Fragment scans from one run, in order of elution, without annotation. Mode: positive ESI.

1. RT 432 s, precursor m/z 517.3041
517.303	100
205.037	88
471.301	52
415.275	48
515.284	35
223.043	29
489.315	19
187.025	19
472.293	18
149.009	16
507.719	16
359.251	16
469.287	14
204.997	14
481.844	13
507.523	13
361.216	12
233.074	12

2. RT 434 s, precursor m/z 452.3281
415.337	100
452.329	68
341.241	57
341.304	51
309.180	48
310.184	46
450.333	44
205.039	41
81.067	33
244.865	31
318.697	29
111.120	28
261.882	27
415.283	26
319.197	26
359.260	24
414.275	24
346.841	23

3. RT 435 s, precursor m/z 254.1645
236.940	100
198.915	93
112.026	85
111.126	80
112.990	73
205.061	71
216.927	68
163.026	63
235.145	62
238.897	59
137.132	58
219.206	56
244.288	56
171.131	55
135.114	50
223.045	50
130.997	45
205.034	39

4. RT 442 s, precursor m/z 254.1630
223.048	100
234.934	53
236.155	52
93.074	52
149.011	51
99.058	48
245.163	47
100.989	35
218.904	33
95.015	33
238.222	33
158.087	32
205.916	32
205.046	28
109.103	28
131.001	19
173.138	19
237.170	9

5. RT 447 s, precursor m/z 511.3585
511.360	100
509.348	63
509.520	10
308.901	8
481.234	8
309.270	8
206.998	7
442.476	7
498.506	6
507.500	6
205.146	6
465.968	5
474.930	5
233.078	4
222.910	4
284.268	4
474.372	4
360.261	4

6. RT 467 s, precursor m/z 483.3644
483.366	100
481.349	17
481.272	10
339.224	6
329.251	6
457.404	6
157.088	5
452.362	5
463.239	5
311.297	4
232.131	4
274.850	4
320.250	4
421.253	4
364.272	4
462.384	4
225.041	4
359.249	4

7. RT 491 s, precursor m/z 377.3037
377.306	100
353.835	17
149.009	17
174.984	17
321.868	16
145.021	16
298.281	14
207.047	13
278.208	11
282.723	11
375.252	9
360.438	7
312.713	5
280.929	4

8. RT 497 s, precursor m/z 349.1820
349.181	100
331.305	19
255.225	7
304.828	7
301.881	7
313.839	7
332.297	6
347.292	5
347.170	3
219.986	3
336.308	2

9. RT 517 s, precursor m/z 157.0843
157.084	100
95.086	24
90.978	10
131.019	2

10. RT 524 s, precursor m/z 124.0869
124.087	100
114.992	1

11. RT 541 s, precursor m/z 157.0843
157.086	100
95.086	29
138.110	4

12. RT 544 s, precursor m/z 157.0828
157.083	100
90.975	15
123.077	7
96.873	2

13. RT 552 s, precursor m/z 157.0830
157.085	100
95.085	11
90.975	10

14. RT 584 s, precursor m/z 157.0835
157.083	100
90.979	16
95.085	7
91.963	2

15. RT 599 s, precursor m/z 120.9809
84.960	100
102.970	51
120.981	35

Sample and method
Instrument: maXis
Preparation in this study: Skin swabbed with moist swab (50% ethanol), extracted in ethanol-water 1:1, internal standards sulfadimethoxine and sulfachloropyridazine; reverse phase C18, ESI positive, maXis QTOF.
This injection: extract: ethanol-water 1:1; run type: standard; method: C18 reverse phase, ESI positive, maXis
Project: Shiseido skin samples
